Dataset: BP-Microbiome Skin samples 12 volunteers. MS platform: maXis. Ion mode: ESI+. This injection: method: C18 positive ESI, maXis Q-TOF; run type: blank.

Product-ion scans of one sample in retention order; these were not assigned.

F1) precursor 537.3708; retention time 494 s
149.0942	43
209.0738	36
233.1143	40
237.1686	32
247.1291	46
281.9394	35
419.2102	49
424.8009	33
431.3448	29
451.8762	29
487.5349	41
523.3828	35
534.2766	34
537.3759	100

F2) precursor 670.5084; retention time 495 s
113.1299	26
117.0514	24
118.0972	23
143.0947	29
177.1178	32
191.1067	23
244.1786	35
273.1895	31
329.2608	29
401.2138	23
534.7548	23
667.5264	25
668.4737	39
670.5109	100

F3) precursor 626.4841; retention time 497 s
101.0726	31
133.0854	49
140.0679	30
156.1075	27
177.1099	28
184.0715	28
243.1980	26
268.9935	26
313.1334	27
337.1899	27
421.3624	30
610.4565	28
624.3196	31
626.4888	100

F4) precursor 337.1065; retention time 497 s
220.0186	8
221.2234	8
267.9056	33
294.1526	19
313.9043	26
335.1815	29
337.1064	100

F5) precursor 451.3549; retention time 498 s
119.0800	39
137.1648	41
161.1393	37
171.1162	74
174.1382	37
177.1645	41
185.9615	40
201.1671	57
203.1734	39
227.1704	40
383.2188	43
392.3330	71
415.3485	48
451.3579	100

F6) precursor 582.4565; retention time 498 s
117.0904	26
133.0846	39
205.1031	28
242.8477	31
328.2083	27
343.3224	26
344.9731	29
411.3634	28
435.3715	29
565.3652	29
579.3810	32
579.4145	36
579.4576	30
582.4554	100

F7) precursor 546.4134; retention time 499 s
183.1259	46
189.1660	48
203.1826	58
257.2241	60
263.1598	48
269.2249	50
391.3328	100
451.3503	61
469.3943	44
480.8162	44
513.3919	48
527.2193	50
543.3831	82
544.3880	57

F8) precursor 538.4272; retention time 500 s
89.0573	30
93.0693	34
113.0727	37
121.0666	30
197.9270	30
200.9703	30
311.1628	29
328.8496	29
517.1707	31
525.3721	31
529.2890	30
535.3127	31
535.3893	36
538.4307	100

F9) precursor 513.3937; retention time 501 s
109.1003	27
184.8895	30
189.1616	36
191.1825	41
203.1794	62
255.2069	28
263.1992	37
299.2957	27
327.2797	26
365.3021	27
453.3734	28
492.2341	26
511.4003	41
513.3867	100

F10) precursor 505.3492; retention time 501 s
110.1055	19
129.0759	25
184.8949	20
193.1208	19
205.0888	17
285.8113	26
330.8064	21
373.2902	17
462.9773	22
466.3283	20
468.3654	17
490.3526	17
503.3802	15
505.3505	100

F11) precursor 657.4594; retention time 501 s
125.0959	41
153.0893	33
225.8837	38
227.1288	72
245.1393	40
351.2561	36
383.2083	47
393.2262	36
401.2150	100
402.2296	33
448.3377	32
467.3688	34
469.3520	32
655.4354	58

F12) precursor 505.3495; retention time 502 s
236.1991	11
243.0521	12
245.1486	12
265.2504	11
268.9509	16
341.2391	17
352.8152	13
381.7956	11
470.4025	15
480.8901	14
484.7472	13
489.7980	13
503.3812	14
505.3482	100

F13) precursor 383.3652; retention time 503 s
95.0822	24
107.0851	32
109.1044	24
121.1016	23
123.1138	21
147.1200	33
161.1348	19
175.1443	25
315.1556	21
333.1789	24
336.8356	21
345.3164	20
368.2832	20
383.3681	100

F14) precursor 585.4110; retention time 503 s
133.0838	26
162.9059	19
186.1133	22
221.1817	24
239.0552	17
298.1653	23
333.1644	19
378.8221	20
436.0685	18
459.8898	20
566.4716	17
568.4368	18
582.4564	20
585.4103	100

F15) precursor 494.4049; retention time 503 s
133.0863	44
155.1824	54
158.9368	67
185.1303	50
211.2441	46
239.1538	46
292.1785	49
337.2156	56
410.8195	45
437.7935	44
449.3831	94
450.3819	61
478.4829	47
494.4090	100

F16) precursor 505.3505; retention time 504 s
166.1291	20
184.8789	17
195.1014	16
213.0479	23
217.1384	15
230.1397	18
319.8032	17
327.2908	19
352.2557	18
381.7999	21
392.2968	18
489.3280	15
489.7956	17
505.3534	100

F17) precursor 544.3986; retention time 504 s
99.0463	59
149.0555	50
149.1040	60
179.1796	87
191.1041	49
217.1531	45
241.1409	60
371.9896	55
391.9543	56
407.3335	100
409.3381	43
456.7665	54
504.4741	45
544.3969	43

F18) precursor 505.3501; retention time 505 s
97.0993	9
149.1017	10
184.8962	12
185.8913	11
188.9066	10
189.0104	9
215.1395	9
276.8129	9
314.2780	10
448.3006	11
449.7834	10
482.3681	9
488.3965	8
505.3518	100

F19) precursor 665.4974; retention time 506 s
89.0593	66
155.1058	93
189.1608	58
222.9656	53
307.0357	54
309.1922	58
313.2799	72
347.2110	59
395.1490	55
396.7590	59
425.3386	51
599.5414	52
663.5578	95
665.5029	100

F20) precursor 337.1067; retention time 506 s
159.1350	46
171.0020	29
208.9937	47
218.9174	28
256.0623	37
317.0046	19
318.3049	24
332.0845	22
335.2110	37
337.1067	100

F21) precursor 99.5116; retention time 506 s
97.0091	100
97.0855	56
97.5090	27
99.5117	73

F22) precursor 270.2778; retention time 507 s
134.9965	23
170.0465	35
254.0713	26
268.1529	40
270.2775	100

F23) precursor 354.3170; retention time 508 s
88.0490	38
95.0145	32
113.0939	43
132.0928	33
147.0863	50
191.1507	41
283.3198	53
295.8871	33
313.2986	64
319.9061	41
331.3068	100
333.8180	34
337.2336	29
354.3210	32

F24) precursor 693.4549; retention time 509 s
211.0958	2
227.1303	2
322.6644	1
402.2741	1
417.2472	2
437.2125	5
438.2259	1
483.3654	2
505.3489	9
506.3826	2
690.6571	1
691.4478	3
691.4916	4
693.4555	100

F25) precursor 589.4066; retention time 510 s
167.1094	28
211.1517	38
237.1231	34
253.0744	33
278.1474	30
319.1389	26
331.1396	27
333.1696	52
411.3679	27
449.3196	28
521.2754	30
587.3889	100
587.4282	68
589.4077	41

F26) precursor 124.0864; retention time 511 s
123.0942	4
124.0877	100
124.1108	17
124.1374	2

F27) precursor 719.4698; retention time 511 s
101.0706	21
211.0947	41
261.1452	20
354.1987	20
465.2650	18
467.3685	18
531.3727	18
551.4050	21
557.3447	22
661.4393	19
715.4673	18
716.5450	19
717.4597	24
719.4687	100

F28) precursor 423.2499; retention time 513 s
114.9536	34
167.0363	36
170.9915	36
173.1010	41
299.1552	34
303.7976	41
359.2032	40
377.2153	100
377.3268	37
379.2112	67
395.2326	93
397.2263	37
400.2386	38
407.3745	36

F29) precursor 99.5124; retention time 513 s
82.0728	49
99.5119	100

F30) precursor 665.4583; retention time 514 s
111.0778	14
195.1042	14
327.2585	11
337.1097	12
345.2281	12
432.3532	11
477.3576	11
505.3429	12
519.3616	15
663.4385	32
663.4786	22
663.4929	26
663.5490	12
665.4658	100
